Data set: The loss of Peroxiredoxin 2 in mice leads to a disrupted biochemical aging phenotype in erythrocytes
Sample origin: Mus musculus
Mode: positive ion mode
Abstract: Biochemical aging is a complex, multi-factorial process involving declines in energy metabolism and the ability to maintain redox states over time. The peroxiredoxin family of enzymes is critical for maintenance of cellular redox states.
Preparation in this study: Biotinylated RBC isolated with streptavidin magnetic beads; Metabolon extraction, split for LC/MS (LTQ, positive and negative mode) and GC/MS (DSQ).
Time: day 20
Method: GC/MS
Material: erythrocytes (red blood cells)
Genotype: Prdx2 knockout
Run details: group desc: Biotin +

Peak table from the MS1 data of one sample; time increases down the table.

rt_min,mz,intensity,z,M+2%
16.05,431.4,7.7e4,-,-
16.06,204.4,1.0e5,-,-
16.06,279.9,7.5e4,-,-
16.06,399.3,6.4e4,-,-
16.06,202.7,6.1e4,-,-
16.06,220.4,7.1e4,-,-
16.06,489.2,6.4e4,-,-
16.08,134.1,8.0e4,-,-
16.08,355.1,1.9e5,-,-
16.08,205.5,1.4e5,-,-
16.08,117.0,7.8e4,-,-
16.08,324.5,6.8e4,-,-
16.09,343.1,1.4e5,-,-
16.09,338.9,6.8e4,-,-
16.10,204.8,9.5e4,-,-
16.10,220.7,6.9e4,-,-
16.10,69.3,6.6e4,-,-
16.10,71.3,6.4e4,-,-
16.10,324.8,1.3e5,-,-
16.10,356.1,7.9e4,-,-
16.10,400.7,6.3e4,-,-
16.10,89.1,6.1e4,-,-
16.11,134.9,1.1e5,-,-
16.11,190.2,1.0e5,-,-
16.11,416.1,7.2e4,-,-
16.11,428.6,6.4e4,-,-
16.11,415.3,5.9e4,-,-
16.11,317.2,5.9e4,-,-
16.12,222.1,7.5e4,-,-
16.12,357.1,7.3e4,-,-
16.12,210.0,6.4e4,-,-
16.12,195.1,6.5e4,-,-
16.12,431.2,6.0e4,-,-
16.12,280.5,1.8e5,-,-
16.12,323.1,5.9e4,-,-
16.13,77.1,6.9e4,-,-
16.13,191.9,1.2e5,-,-
16.13,135.2,9.1e4,-,-
16.13,55.1,6.6e4,-,-
16.14,72.5,2.1e5,-,-
16.14,430.4,7.8e4,-,-
16.14,327.9,7.3e4,-,-
16.14,251.1,6.9e4,-,-
16.15,210.2,7.1e4,-,-
16.15,355.6,6.3e4,-,-
16.16,415.0,1.0e5,-,-
16.16,119.0,8.3e4,-,-
16.16,179.0,6.7e4,-,-
16.16,205.7,9.6e4,-,-
16.16,210.0,8.2e4,-,-
16.16,356.2,7.5e4,-,-
16.17,269.1,7.0e4,-,-
16.17,383.0,6.6e4,-,-
16.18,401.1,8.2e4,-,-
16.18,96.8,8.1e4,-,-
16.18,72.0,6.4e4,-,-
16.19,165.1,5.8e4,-,-
16.19,177.0,1.2e5,-,-
16.19,204.1,1.0e5,-,-
16.19,131.2,7.4e4,-,-
16.20,264.8,7.6e4,-,-
16.20,220.7,1.0e5,-,-
16.20,325.5,9.8e4,-,-
16.20,430.1,8.2e4,-,-
16.20,145.1,7.2e4,-,-
16.20,149.2,8.4e4,-,-
16.21,221.2,1.7e5,-,-
16.21,222.2,7.9e4,-,-
16.21,280.4,1.5e5,-,-
16.22,324.6,8.8e4,-,-
16.22,89.0,6.3e4,-,-
16.22,203.2,7.2e4,-,-
16.22,59.0,1.0e5,-,-
16.23,265.1,1.3e5,-,-
16.23,97.1,7.7e4,-,-
16.23,248.4,6.4e4,-,-
16.23,403.1,5.9e4,1,-
16.23,146.3,1.3e5,-,-
16.24,279.5,9.4e4,-,-
16.24,253.1,8.7e4,-,-
16.24,145.0,6.0e4,-,-
16.25,192.6,1.3e5,-,-
16.25,249.1,9.6e4,-,-
16.25,163.0,6.4e4,-,-
16.25,250.8,8.2e4,-,-
16.26,268.0,8.1e4,-,-
16.26,328.6,7.9e4,-,-
16.26,132.1,5.8e4,-,-
16.26,342.1,1.9e5,-,-
16.26,95.6,1.3e5,-,-
16.26,135.1,1.2e5,-,-
16.26,190.2,7.8e4,-,-
16.27,132.5,1.3e5,-,-
16.28,148.1,1.6e5,-,-
16.28,340.1,8.5e4,-,-
16.28,220.6,7.5e4,-,-
16.28,328.0,6.7e4,-,-
16.29,280.1,1.2e5,-,-
16.29,97.0,9.2e4,-,-
16.29,197.2,6.6e4,-,-
16.30,431.1,9.4e4,-,-
16.31,179.0,8.5e4,-,-
16.31,72.0,6.0e4,-,-
16.32,489.2,6.8e4,-,-
16.32,221.1,2.0e5,-,-
16.32,265.1,1.8e5,-,-
16.32,253.1,8.0e4,-,-
16.32,161.0,6.3e4,-,-
16.32,255.1,6.2e4,-,-
16.34,210.1,7.6e4,-,-
16.34,194.2,6.0e4,-,-
16.35,132.4,9.9e4,-,-
16.35,93.1,7.1e4,-,-
16.35,416.1,7.5e4,-,-
16.35,356.4,6.3e4,-,-
16.35,132.0,5.9e4,-,-
16.36,326.8,1.6e5,-,-
16.36,340.4,1.4e5,-,-
16.36,81.0,8.4e4,-,-
16.36,268.1,6.5e4,-,-
16.37,266.3,9.1e4,-,-
16.37,431.2,6.8e4,-,-
16.37,97.2,6.6e4,-,-
16.37,253.2,6.5e4,-,-
16.37,280.0,1.2e5,-,-
16.37,103.1,7.6e4,-,-
16.38,310.8,2.1e5,-,-
16.38,129.0,1.2e5,-,-
16.38,356.1,8.7e4,-,-
16.38,202.9,8.7e4,-,-
16.38,55.1,8.0e4,-,-
16.38,117.0,6.5e4,-,-
16.38,324.4,6.0e4,-,-
16.39,71.2,8.5e4,-,-
16.39,134.1,7.0e4,-,-
16.39,204.1,6.5e4,-,-
16.39,72.2,2.0e5,-,-
16.39,210.0,7.7e4,-,-
16.39,192.1,1.0e5,-,-
16.39,279.1,8.1e4,-,-
16.40,146.5,1.2e5,-,-
16.40,204.5,1.0e5,-,-
16.40,415.1,9.8e4,-,-
16.40,165.1,7.9e4,-,-
16.40,95.2,7.1e4,-,-
16.41,267.1,2.0e5,-,-
16.41,58.2,6.3e4,-,-
16.41,401.0,8.9e4,-,-
16.41,309.3,7.9e4,-,-
16.41,251.0,7.6e4,-,-
16.41,145.2,6.2e4,-,-
16.42,249.0,1.1e5,-,-
16.42,190.6,1.4e5,-,-
16.42,205.0,1.2e5,-,-
16.42,328.2,7.2e4,-,-
16.42,357.1,6.3e4,-,-
16.43,119.1,8.4e4,-,-
16.43,149.2,7.6e4,-,-
16.43,192.4,9.9e4,-,-
16.43,179.0,7.5e4,-,-
16.44,325.1,2.2e5,1,-
16.44,203.8,6.4e4,-,-
16.44,253.2,6.0e4,-,-
16.44,191.9,8.3e4,-,-
16.44,329.1,6.1e4,-,-
16.44,163.0,8.1e4,-,-
16.44,266.2,7.1e4,-,-
16.45,204.8,1.1e5,-,-
16.45,315.0,6.9e4,-,-
16.45,249.4,5.8e4,-,-
16.45,355.0,1.9e5,-,-
16.46,206.1,2.5e5,-,-
16.46,89.0,6.9e4,-,-
16.47,415.2,9.5e4,-,-
16.47,146.1,6.7e4,-,-
16.47,269.2,6.1e4,-,-
16.47,133.1,2.4e5,-,-
16.47,209.9,5.8e4,-,-
16.47,279.6,6.7e4,-,-
16.48,430.1,7.5e4,-,-
16.48,278.8,6.7e4,-,-
16.48,253.1,5.9e4,-,-
16.48,342.0,1.8e5,-,-
16.48,95.4,7.9e4,-,-
16.48,197.1,7.9e4,-,-
16.48,356.1,7.7e4,-,-
16.48,211.1,6.1e4,-,-
16.49,78.1,6.6e4,-,-
16.49,132.3,7.9e4,-,-
16.49,326.7,8.5e4,-,-
16.49,96.8,7.3e4,-,-
16.50,503.4,6.0e4,1,-
16.50,428.8,1.6e5,-,-
16.50,284.1,6.5e4,-,-
16.51,430.2,1.1e5,-,-
16.51,222.2,6.0e4,-,-
16.51,399.1,6.0e4,-,-
16.51,203.8,6.7e4,-,-
16.51,329.1,6.1e4,-,-
16.52,343.1,1.3e5,-,-
